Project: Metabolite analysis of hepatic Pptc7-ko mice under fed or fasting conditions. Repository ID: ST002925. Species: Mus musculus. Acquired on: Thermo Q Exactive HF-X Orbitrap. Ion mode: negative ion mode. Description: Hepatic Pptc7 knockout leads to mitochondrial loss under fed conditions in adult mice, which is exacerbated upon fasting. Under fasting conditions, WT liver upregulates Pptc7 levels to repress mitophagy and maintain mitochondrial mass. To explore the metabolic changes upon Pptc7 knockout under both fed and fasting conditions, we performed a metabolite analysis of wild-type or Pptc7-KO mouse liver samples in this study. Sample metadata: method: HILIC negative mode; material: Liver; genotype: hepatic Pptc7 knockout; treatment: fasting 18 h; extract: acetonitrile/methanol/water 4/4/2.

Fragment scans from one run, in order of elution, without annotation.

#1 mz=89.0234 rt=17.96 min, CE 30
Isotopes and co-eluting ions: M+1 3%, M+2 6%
60.9921 : 12
71.0129 : 26
87.0077 : 14
89.0235 : 999

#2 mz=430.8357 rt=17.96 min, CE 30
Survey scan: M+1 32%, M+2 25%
412.8253 : 999

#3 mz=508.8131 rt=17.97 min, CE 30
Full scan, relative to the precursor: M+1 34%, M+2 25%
412.8253 : 46
472.7945 : 6
490.8026 : 434
508.8133 : 999

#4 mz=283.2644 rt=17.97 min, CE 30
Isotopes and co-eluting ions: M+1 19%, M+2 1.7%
283.2643 : 999

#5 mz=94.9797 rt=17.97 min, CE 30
76.9254 : 16
76.9691 : 999
94.9797 : 257

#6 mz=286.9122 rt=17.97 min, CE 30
232.9247 : 999

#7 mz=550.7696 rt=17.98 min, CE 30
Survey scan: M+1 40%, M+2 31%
94.1006 : 14
118.9590 : 13
134.0499 : 15
149.0273 : 13
165.0947 : 14
241.0581 : 17
266.7115 : 16
274.8806 : 104
308.0557 : 17
316.9038 : 14
508.8119 : 36
532.7590 : 597
550.7698 : 999

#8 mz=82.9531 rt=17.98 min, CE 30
66.9583 : 38
82.9533 : 999

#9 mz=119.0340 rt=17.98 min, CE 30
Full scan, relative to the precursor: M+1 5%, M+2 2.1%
50.1235 : 781
54.7830 : 984
55.2610 : 943
61.6603 : 792
61.9874 : 957
80.4699 : 838
90.0388 : 891
94.0288 : 999
98.5011 : 888
101.6921 : 964

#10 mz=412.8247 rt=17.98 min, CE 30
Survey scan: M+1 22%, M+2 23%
82.9532 : 16
412.8253 : 999

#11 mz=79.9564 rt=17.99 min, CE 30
79.9101 : 9
79.9564 : 999

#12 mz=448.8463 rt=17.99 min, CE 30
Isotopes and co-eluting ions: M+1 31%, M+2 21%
370.8693 : 16
412.8254 : 999

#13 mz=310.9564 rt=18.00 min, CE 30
232.9248 : 28
274.8813 : 999
292.8919 : 574

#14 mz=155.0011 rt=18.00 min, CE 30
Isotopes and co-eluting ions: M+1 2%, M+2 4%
58.9834 : 23
59.0128 : 999
59.0414 : 14
136.9360 : 37

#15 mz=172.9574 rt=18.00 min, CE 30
76.9690 : 12
136.9358 : 12
154.8218 : 13
154.9467 : 999
172.9574 : 135

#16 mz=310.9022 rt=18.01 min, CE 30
232.9247 : 25
274.8812 : 999
292.8918 : 577

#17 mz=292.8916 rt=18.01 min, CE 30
232.9247 : 167
274.8811 : 999
292.8917 : 250

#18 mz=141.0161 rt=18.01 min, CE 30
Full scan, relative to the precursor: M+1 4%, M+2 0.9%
59.0128 : 999
66.0775 : 74
85.8837 : 73
87.0762 : 81
126.1512 : 80

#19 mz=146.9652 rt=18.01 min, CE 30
51.6267 : 49
52.3202 : 57
54.4577 : 50
56.4995 : 54
61.9873 : 999
66.9831 : 49
71.1405 : 53
130.5319 : 51
140.2141 : 49

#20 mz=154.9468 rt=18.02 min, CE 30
59.0128 : 999
136.9359 : 35
154.9467 : 323

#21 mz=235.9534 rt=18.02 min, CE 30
59.0128 : 17
61.9558 : 15
61.9873 : 999
217.9096 : 44

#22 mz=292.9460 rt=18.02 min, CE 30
232.9247 : 170
274.8813 : 999

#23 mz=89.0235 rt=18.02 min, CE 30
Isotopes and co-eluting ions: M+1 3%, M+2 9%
59.0127 : 12
60.9921 : 17
71.0128 : 16
89.0235 : 999

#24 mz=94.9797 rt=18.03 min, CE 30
76.9254 : 16
76.9691 : 999
77.0117 : 11
94.9797 : 274

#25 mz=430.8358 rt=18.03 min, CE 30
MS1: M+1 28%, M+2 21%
412.8253 : 999

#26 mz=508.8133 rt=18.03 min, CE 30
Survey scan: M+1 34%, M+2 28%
227.1456 : 8
300.0343 : 7
412.8256 : 48
472.7940 : 10
490.8025 : 396
508.8132 : 999

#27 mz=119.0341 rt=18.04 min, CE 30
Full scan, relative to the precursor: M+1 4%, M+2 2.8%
62.9618 : 624
99.0301 : 706
101.9026 : 999
109.8859 : 735

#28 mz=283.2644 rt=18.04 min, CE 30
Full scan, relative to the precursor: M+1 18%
282.9559 : 9
283.2645 : 999

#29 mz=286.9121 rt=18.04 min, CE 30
232.6943 : 12
232.9246 : 999

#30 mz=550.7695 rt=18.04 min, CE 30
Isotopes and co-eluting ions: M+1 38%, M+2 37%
82.9530 : 12
89.0838 : 10
269.1063 : 12
274.8813 : 86
334.2161 : 12
344.8144 : 13
391.9678 : 11
415.8223 : 19
508.8136 : 35
532.7589 : 502
535.3092 : 14
550.7698 : 999
